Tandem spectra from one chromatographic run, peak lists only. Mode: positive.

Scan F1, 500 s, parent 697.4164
large [over 40%]: [360.323]
medium [10 to 40%]: [653.327, 361.327, 311.293, 184.883]
small [up to 10%]: [653.355, 337.233, 311.262, 309.263, 299.052, 253.050, 173.865, 158.124, 155.917]

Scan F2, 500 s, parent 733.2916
large [over 40%]: [731.520, 730.597, 711.682, 492.307, 342.723, 268.945, 228.963, 226.959, 216.913, 191.100, 135.080, 134.142, 127.114, 100.107]

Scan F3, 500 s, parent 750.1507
large [over 40%]: [711.376, 710.379, 709.376]
medium [10 to 40%]: [712.378, 693.344]
small [up to 10%]: [713.378, 696.347, 695.345, 694.349, 655.312, 653.311, 631.422, 487.176, 387.206]

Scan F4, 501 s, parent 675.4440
large [over 40%]: [338.337]
medium [10 to 40%]: [339.343, 321.311, 303.302, 279.085, 261.075, 239.090, 237.074, 233.078, 205.082, 149.131, 135.116, 128.107, 107.086]

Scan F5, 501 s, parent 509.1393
large [over 40%]: [507.319, 506.342, 504.435, 443.278, 371.162, 358.153, 276.259, 265.087, 264.129, 205.103, 193.154, 189.019, 172.126, 139.073]

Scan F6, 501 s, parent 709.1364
large [over 40%]: [707.158]
medium [10 to 40%]: [707.467, 706.503, 705.516, 705.482, 517.228, 494.268, 441.288, 403.199, 277.070, 265.961, 233.134, 175.954, 133.099]

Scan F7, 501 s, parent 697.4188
large [over 40%]: [361.320, 360.318, 311.292]
medium [10 to 40%]: [695.395, 655.303, 653.301, 341.010, 338.314, 326.668, 313.288, 284.997, 246.834, 183.171, 129.984]

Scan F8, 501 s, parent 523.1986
large [over 40%]: [521.342, 521.296, 483.534, 456.682, 441.210, 431.234, 370.242, 369.204, 355.186, 355.146, 289.762, 270.277, 184.885, 107.082]

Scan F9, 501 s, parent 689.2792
large [over 40%]: [687.440, 686.435, 685.439, 651.419, 633.453, 621.402, 423.118, 413.274, 386.207, 346.190, 309.279, 268.996, 250.094, 205.080]

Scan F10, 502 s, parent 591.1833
large [over 40%]: [479.259, 213.073, 211.059]
medium [10 to 40%]: [589.405, 536.325, 533.376, 481.271, 480.263, 369.150, 309.133, 193.050, 175.040, 139.073, 121.062]

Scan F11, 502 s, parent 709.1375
large [over 40%]: [707.464, 707.162]
medium [10 to 40%]: [706.508, 706.489, 705.484, 704.757, 694.382, 693.348, 678.829, 333.071, 310.128, 272.048, 165.102, 99.042]

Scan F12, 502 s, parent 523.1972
large [over 40%]: [521.297, 520.343, 513.366, 475.581, 455.238, 393.227, 371.669, 308.706, 284.289, 252.872, 249.066, 200.997, 184.885, 177.089]

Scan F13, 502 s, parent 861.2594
large [over 40%]: [527.296, 471.232, 415.174, 314.167, 163.111]
medium [10 to 40%]: [859.553, 858.520, 801.528, 619.288, 528.302, 416.170, 378.187, 360.178, 332.179]

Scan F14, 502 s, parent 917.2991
large [over 40%]: [619.288, 527.296, 471.230, 416.181, 415.172, 163.111]
medium [10 to 40%]: [620.294, 581.236, 564.221, 563.227, 528.298, 472.243, 219.171, 149.055]

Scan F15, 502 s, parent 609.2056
large [over 40%]: [607.409, 606.444, 606.389, 604.339, 576.906, 441.231, 370.220, 369.202, 323.156, 322.162, 283.259, 276.161, 255.223, 155.068]

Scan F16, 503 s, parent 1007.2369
large [over 40%]: [940.589, 939.592]
medium [10 to 40%]: [1005.723, 1005.664, 1004.668, 1003.652, 942.612, 941.590, 884.635, 662.419]
small [up to 10%]: [943.647, 661.396, 639.432, 337.117]

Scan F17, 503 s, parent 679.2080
large [over 40%]: [239.090]
medium [10 to 40%]: [677.471, 677.417, 617.394, 506.278, 279.082, 269.007, 240.091, 237.074, 221.079, 205.083, 194.089, 193.086, 131.082]

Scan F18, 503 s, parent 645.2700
large [over 40%]: [642.913, 642.449, 641.406, 612.400, 611.425, 573.507, 535.374, 441.294, 367.144, 303.202, 291.106, 287.182, 189.167, 165.056]

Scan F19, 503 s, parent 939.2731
large [over 40%]: [662.411, 661.397, 301.177, 226.951, 219.172]
medium [10 to 40%]: [937.647, 832.896, 639.426, 632.399, 631.407, 583.367, 472.241, 471.233, 421.248]

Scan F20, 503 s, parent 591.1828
large [over 40%]: [481.273, 480.260, 479.260, 195.062, 167.068, 139.072]
medium [10 to 40%]: [535.326, 533.377, 309.144, 213.072, 211.058, 193.048, 177.060, 123.079]

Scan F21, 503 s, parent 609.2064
large [over 40%]: [322.162, 277.165]
medium [10 to 40%]: [605.530, 550.260, 479.265, 441.236, 369.196, 276.157, 262.121, 246.251, 217.116, 192.065, 173.099, 165.056]

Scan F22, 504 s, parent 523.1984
large [over 40%]: [520.808, 479.313, 466.984, 460.349, 412.764, 400.965, 369.207, 344.098, 337.415, 296.332, 269.317, 242.245, 182.902, 129.982]

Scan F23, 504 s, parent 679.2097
large [over 40%]: [677.425, 239.088, 237.073, 193.084]
medium [10 to 40%]: [566.300, 505.275, 338.337, 325.083, 297.096, 240.096, 221.078, 219.070, 211.099, 147.116]

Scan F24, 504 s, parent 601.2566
large [over 40%]: [599.321, 598.895, 598.698, 537.402, 505.327, 475.673, 464.171, 421.267, 365.234, 222.741, 218.994, 204.088, 157.127, 153.015]

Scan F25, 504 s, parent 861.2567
large [over 40%]: [859.613, 859.524, 858.526, 798.515, 691.349, 629.382, 628.355, 568.352, 400.169, 381.157, 332.186, 321.120, 297.172, 163.110]

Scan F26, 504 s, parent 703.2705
large [over 40%]: [593.393, 591.383, 362.918, 226.953, 158.963]
medium [10 to 40%]: [701.552, 647.456, 592.392, 556.515, 476.911, 474.294, 370.209, 187.147, 184.883]

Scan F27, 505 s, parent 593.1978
large [over 40%]: [591.383, 533.375, 481.274, 213.073, 195.063]
medium [10 to 40%]: [482.277, 479.259, 421.253, 214.078, 211.056, 177.051, 167.070, 149.059, 139.074]

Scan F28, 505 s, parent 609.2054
large [over 40%]: [434.290, 323.170, 322.161, 283.262, 276.156]
medium [10 to 40%]: [435.289, 416.256, 369.201, 323.093, 304.154, 277.162, 255.227, 217.140, 188.101]

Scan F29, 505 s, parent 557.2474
large [over 40%]: [554.866, 554.535, 554.359, 553.205, 548.971, 502.712, 491.305, 484.302, 473.331, 392.466, 285.008, 274.823, 147.004, 125.978]

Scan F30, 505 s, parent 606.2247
large [over 40%]: [322.163, 276.159]
medium [10 to 40%]: [604.404, 603.445, 547.414, 451.261, 434.287, 323.168, 304.148, 277.161, 258.146, 234.147, 234.080, 217.122]

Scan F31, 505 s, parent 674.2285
large [over 40%]: [672.456, 421.254, 391.276, 335.219, 294.131, 165.087]
medium [10 to 40%]: [671.463, 537.409, 534.380, 502.308, 392.285, 293.175, 202.115, 171.070]

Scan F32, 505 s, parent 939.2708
large [over 40%]: [937.640, 855.617, 729.461, 524.406, 523.381, 486.301, 430.900, 413.249, 396.248, 371.163, 351.100, 302.011, 226.950, 217.121]

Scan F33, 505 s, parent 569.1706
large [over 40%]: [566.448, 566.397, 566.380, 527.333, 525.326, 337.280, 324.149, 224.942, 221.113, 220.135, 213.073, 177.055, 151.037, 122.967]

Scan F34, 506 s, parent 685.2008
large [over 40%]: [683.427, 576.363, 290.132, 251.090, 235.132, 205.100, 173.078]
medium [10 to 40%]: [628.768, 549.312, 330.233, 327.133, 326.925, 312.312, 263.144]

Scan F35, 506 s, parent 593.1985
large [over 40%]: [591.384, 479.256, 213.074]
medium [10 to 40%]: [534.385, 533.384, 482.269, 481.275, 477.309, 421.252, 418.231, 211.055, 195.062, 193.049, 121.063]

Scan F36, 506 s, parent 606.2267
large [over 40%]: [322.164, 276.158]
medium [10 to 40%]: [604.421, 603.449, 493.272, 434.289, 323.166, 305.154, 304.150, 277.164, 218.152, 217.122, 192.065, 175.111]

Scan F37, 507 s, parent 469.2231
large [over 40%]: [467.309, 466.769, 398.955, 379.899, 275.176, 256.121, 231.221, 191.997, 175.960, 174.111, 172.116, 129.984, 122.095, 116.053]

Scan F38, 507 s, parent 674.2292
large [over 40%]: [421.256, 335.217, 294.130, 293.168]
medium [10 to 40%]: [503.302, 502.314, 477.312, 350.198, 296.147, 250.143, 208.136, 171.065, 153.053, 129.988]

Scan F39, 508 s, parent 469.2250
large [over 40%]: [172.113, 116.051]
medium [10 to 40%]: [454.353, 452.801, 450.386, 316.109, 315.239, 273.801, 268.085, 267.332, 252.879, 232.127, 154.054, 116.008]

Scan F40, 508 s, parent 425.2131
large [over 40%]: [357.240, 357.206, 346.848, 322.150, 229.093, 214.983, 208.947, 184.889, 161.132, 160.920, 140.142, 125.856]
medium [10 to 40%]: [368.015, 153.040]

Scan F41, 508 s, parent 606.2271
large [over 40%]: [537.391, 493.277, 322.164, 245.119]
medium [10 to 40%]: [604.534, 603.384, 538.406, 381.150, 323.161, 281.141, 280.188, 276.158, 179.071, 162.086]

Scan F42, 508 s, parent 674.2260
large [over 40%]: [672.441, 421.256, 335.220, 295.149, 294.134, 293.171, 250.143, 208.134]
medium [10 to 40%]: [477.323, 418.295, 224.909, 210.140, 208.919, 186.946]

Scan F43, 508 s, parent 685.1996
large [over 40%]: [683.478, 683.422, 629.468, 628.452, 574.336, 572.384, 516.334, 464.223, 269.104, 251.090, 234.146, 216.141, 205.082, 158.965]

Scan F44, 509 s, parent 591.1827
large [over 40%]: [589.424, 588.419, 533.378, 531.362, 480.264, 479.257, 420.241, 211.059, 193.050, 184.887]
medium [10 to 40%]: [588.381, 367.134, 336.219, 165.052]

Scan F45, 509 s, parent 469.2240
large [over 40%]: [172.110]
medium [10 to 40%]: [467.343, 437.417, 403.226, 394.157, 303.173, 285.023, 263.193, 245.082, 190.127, 186.912, 173.120, 145.016, 116.053]

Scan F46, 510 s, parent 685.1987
large [over 40%]: [628.457, 404.199, 308.147, 288.124, 269.102, 251.092, 244.132, 216.136]
medium [10 to 40%]: [572.394, 516.328, 460.271, 433.252, 290.136, 217.124]

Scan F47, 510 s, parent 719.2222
large [over 40%]: [607.349, 533.279, 226.953]
medium [10 to 40%]: [717.455, 716.551, 715.505, 684.654, 533.247, 435.210, 416.986, 371.150, 239.084, 197.973, 186.995]

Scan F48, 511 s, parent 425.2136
large [over 40%]: [423.308, 422.273, 385.191, 377.333, 359.943, 353.084, 315.073, 311.282, 256.956, 246.098, 226.890, 224.048, 196.107, 139.074]

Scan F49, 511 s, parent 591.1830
large [over 40%]: [589.428, 589.390, 532.363, 531.374, 531.362, 479.263, 474.316, 419.242, 211.060, 165.054]
medium [10 to 40%]: [418.227, 193.048, 168.098, 121.065]

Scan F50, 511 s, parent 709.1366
large [over 40%]: [707.547, 707.471, 694.379, 693.348, 571.390, 518.280, 455.333, 313.302, 281.920, 226.943, 173.136, 158.964, 155.066, 135.005]

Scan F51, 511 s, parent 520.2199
large [over 40%]: [250.144]
medium [10 to 40%]: [409.278, 408.270, 296.148, 278.136, 251.144, 209.116, 191.107, 190.123, 163.114, 149.096, 145.101, 135.048, 121.102]

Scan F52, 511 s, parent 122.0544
large [over 40%]: [108.076, 107.073, 106.064]
medium [10 to 40%]: [120.083]
small [up to 10%]: [106.146]

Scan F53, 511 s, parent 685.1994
large [over 40%]: [629.452, 628.452, 516.324, 460.266, 404.207, 308.149, 290.142, 262.142, 244.129, 234.144, 216.140, 207.139]
medium [10 to 40%]: [576.351, 433.243]

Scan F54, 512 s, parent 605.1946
large [over 40%]: [545.378, 493.275, 225.074, 207.064, 179.069, 151.073]
medium [10 to 40%]: [546.379, 494.280, 433.255, 381.148, 321.131, 197.079, 161.057, 133.065]

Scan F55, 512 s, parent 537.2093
large [over 40%]: [534.422, 534.380, 525.971, 460.674, 403.184, 369.216, 315.115, 307.976, 299.175, 228.210, 205.098, 196.126, 163.035, 129.988]

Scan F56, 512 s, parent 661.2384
large [over 40%]: [659.505, 658.496, 602.450, 601.436, 489.317, 225.075, 207.064, 179.069, 133.062]
medium [10 to 40%]: [657.456, 537.375, 275.116, 265.062, 162.091]

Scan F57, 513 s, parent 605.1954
large [over 40%]: [545.381, 493.276, 225.076, 207.065, 179.070, 161.059]
medium [10 to 40%]: [546.386, 494.278, 433.254, 321.131, 226.079, 189.054, 151.073, 133.064]

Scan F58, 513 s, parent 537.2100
large [over 40%]: [448.442, 373.211, 267.036, 252.835, 242.090, 226.950, 223.128, 198.077, 197.973, 166.086, 153.141, 129.985, 127.042, 109.103]

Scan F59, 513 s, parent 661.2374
large [over 40%]: [601.445, 377.198, 225.073, 207.064, 161.064]
medium [10 to 40%]: [602.445, 549.338, 490.332, 378.205, 265.061, 226.079, 189.054, 179.066, 133.064]

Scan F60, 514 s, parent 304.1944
large [over 40%]: [213.242, 212.236]
medium [10 to 40%]: [302.307, 288.129, 246.949, 214.240, 206.189, 203.182, 192.216, 172.116, 128.949]

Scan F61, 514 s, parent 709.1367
large [over 40%]: [707.511, 707.446, 706.488, 664.416, 639.477, 605.424, 590.120, 439.188, 371.156, 302.227, 219.130, 123.103]
medium [10 to 40%]: [439.146, 200.950]

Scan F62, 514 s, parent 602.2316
large [over 40%]: [545.380, 225.075]
medium [10 to 40%]: [546.383, 493.277, 433.256, 281.138, 207.065, 189.054, 179.071, 161.060, 151.073, 133.064]
small [up to 10%]: [321.129, 226.081]

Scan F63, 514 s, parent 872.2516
large [over 40%]: [816.561, 815.569, 813.542, 812.577, 812.529, 700.411, 391.192, 372.185, 345.190, 326.168, 323.107, 308.162, 287.091, 259.093]

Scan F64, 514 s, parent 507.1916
large [over 40%]: [505.335]
medium [10 to 40%]: [504.456, 499.893, 437.275, 437.246, 396.253, 371.163, 371.132, 329.201, 300.910, 282.117, 244.129, 162.010, 107.966]

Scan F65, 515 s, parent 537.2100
large [over 40%]: [535.327, 534.470, 521.332, 484.930, 460.799, 370.214, 316.885, 298.151, 292.211, 241.994, 190.092, 164.920, 158.962, 129.989]

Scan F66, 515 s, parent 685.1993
large [over 40%]: [628.454, 577.372, 576.346, 520.403, 519.365, 516.325, 404.203, 308.147, 244.131, 226.955, 216.141]
medium [10 to 40%]: [627.440, 574.336, 309.153]

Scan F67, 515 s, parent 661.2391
large [over 40%]: [658.503, 601.441, 490.320, 225.075, 207.063]
medium [10 to 40%]: [495.270, 371.176, 311.308, 213.012, 208.062, 179.063, 176.100, 161.056, 158.962]

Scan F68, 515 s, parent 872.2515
large [over 40%]: [814.573, 813.537, 755.540, 390.189, 372.182, 354.169, 326.173, 308.162, 305.107, 277.105, 259.093, 241.090, 226.949, 179.071]

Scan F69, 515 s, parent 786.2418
large [over 40%]: [727.506, 726.492, 346.167, 300.158, 282.150, 254.152, 122.097]
medium [10 to 40%]: [728.528, 666.469, 554.342, 364.171, 318.169, 273.148, 272.163]

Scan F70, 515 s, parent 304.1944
large [over 40%]: [212.240]
medium [10 to 40%]: [276.112, 275.158, 274.118, 266.036, 262.142, 260.099, 252.045, 213.254, 213.105, 212.865, 172.109]

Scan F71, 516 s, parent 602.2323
large [over 40%]: [545.381, 225.075, 207.065, 161.060]
medium [10 to 40%]: [600.424, 493.277, 490.311, 433.256, 321.128, 189.053, 179.070, 151.074, 133.064]
small [up to 10%]: [546.386]

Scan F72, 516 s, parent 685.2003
large [over 40%]: [628.447, 626.440, 577.384, 576.339, 519.360, 516.330, 308.148, 290.134]
medium [10 to 40%]: [683.504, 520.368, 335.223, 262.145, 244.121, 234.154]

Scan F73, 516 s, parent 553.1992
large [over 40%]: [551.627, 551.369, 550.623]
medium [10 to 40%]: [539.238, 482.265, 450.763, 445.336, 443.293, 351.137, 348.953, 296.328, 227.082, 185.968, 145.962]

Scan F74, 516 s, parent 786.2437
large [over 40%]: [726.486, 346.164, 318.170, 300.158, 122.096]
medium [10 to 40%]: [727.514, 554.346, 364.178, 328.152, 301.158, 282.148, 273.149, 254.151, 226.946]

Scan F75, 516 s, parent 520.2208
large [over 40%]: [296.146, 250.142, 191.105, 190.119]
medium [10 to 40%]: [517.368, 473.225, 409.269, 408.268, 407.242, 235.173, 209.135, 208.123, 188.102, 149.096]

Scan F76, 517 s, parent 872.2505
large [over 40%]: [812.528, 344.185, 323.109]
medium [10 to 40%]: [813.555, 372.175, 308.164, 306.105, 305.103, 292.181, 287.091, 280.171, 259.098, 231.096, 199.077]

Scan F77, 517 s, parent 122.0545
large [over 40%]: [107.070, 106.065]
medium [10 to 40%]: [120.074, 108.074]
small [up to 10%]: [108.090]

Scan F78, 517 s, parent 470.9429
large [over 40%]: [172.114, 116.050]
medium [10 to 40%]: [469.280, 430.183, 362.226, 316.228, 288.236, 232.095, 206.114, 173.117, 160.111, 158.090, 158.067, 126.133]

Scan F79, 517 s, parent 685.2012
large [over 40%]: [519.358]
medium [10 to 40%]: [683.482, 628.451, 576.341, 520.375, 516.337, 514.317, 459.235, 431.249, 335.221, 246.108, 244.133, 216.099, 107.965]

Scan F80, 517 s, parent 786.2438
large [over 40%]: [727.507, 726.490, 666.463, 614.363, 346.163, 300.159, 282.148, 254.152, 122.096]
medium [10 to 40%]: [615.374, 554.345, 318.165, 272.161, 255.137]

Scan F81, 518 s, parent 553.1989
large [over 40%]: [550.630, 385.205]
medium [10 to 40%]: [551.630, 551.507, 551.371, 549.247, 373.264, 321.660, 313.171, 283.258, 226.117, 174.803, 173.097, 107.075]

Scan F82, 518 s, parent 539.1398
large [over 40%]: [497.277]
medium [10 to 40%]: [537.393, 498.281, 442.217, 441.214]
small [up to 10%]: [499.285, 497.981, 443.216, 431.327, 399.238, 282.284, 238.259, 229.150, 129.982]

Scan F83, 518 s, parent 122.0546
large [over 40%]: [108.078, 107.073, 106.064]

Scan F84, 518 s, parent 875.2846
large [over 40%]: [873.594, 873.559, 872.563, 815.563, 813.556, 323.113, 305.106, 241.086, 217.104]
medium [10 to 40%]: [816.584, 362.158, 308.163, 288.091, 278.116]

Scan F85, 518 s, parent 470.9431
large [over 40%]: [469.385, 172.114, 116.052]
medium [10 to 40%]: [469.154, 288.233, 288.031, 253.982, 198.867, 197.962, 173.118, 164.089, 160.108, 126.977, 100.059]

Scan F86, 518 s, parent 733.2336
large [over 40%]: [731.516, 730.522, 688.439, 674.469, 673.461, 623.365, 621.352, 562.343, 561.338, 486.004, 450.216, 449.215, 233.079, 153.114]

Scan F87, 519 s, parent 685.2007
large [over 40%]: [519.365, 335.217]
medium [10 to 40%]: [683.497, 683.437, 626.436, 520.367, 514.318, 459.238, 407.243, 402.196, 391.277, 384.169, 336.218, 147.113]

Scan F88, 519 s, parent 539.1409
large [over 40%]: [497.278, 441.213]
medium [10 to 40%]: [537.392, 498.279]
small [up to 10%]: [537.247, 499.280, 483.249, 443.252, 443.219, 442.218, 426.759, 385.155, 216.091, 129.985]

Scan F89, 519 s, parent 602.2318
large [over 40%]: [490.310, 225.075]
medium [10 to 40%]: [600.426, 546.378, 493.271, 491.322, 489.314, 488.298, 433.255, 378.188, 226.077, 207.064, 161.060, 107.086]

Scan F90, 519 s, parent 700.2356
large [over 40%]: [640.456, 528.323, 320.148, 256.134]
medium [10 to 40%]: [641.452, 588.343, 529.333, 416.205, 302.138, 293.153, 274.142, 257.135, 229.144, 228.137]

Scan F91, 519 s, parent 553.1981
large [over 40%]: [551.626, 551.365, 550.629]
medium [10 to 40%]: [551.251, 489.362, 384.210, 327.188, 313.178, 298.343, 226.946, 208.048, 158.050, 129.980, 128.056]

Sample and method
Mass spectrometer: maXis
Material: natural product library compound MLS001140853
Run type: standard
Method: Bruker maXis qTOF, positive ESI, C18 reversed phase LC-MS/MS
Study: NIH Natural Products Library
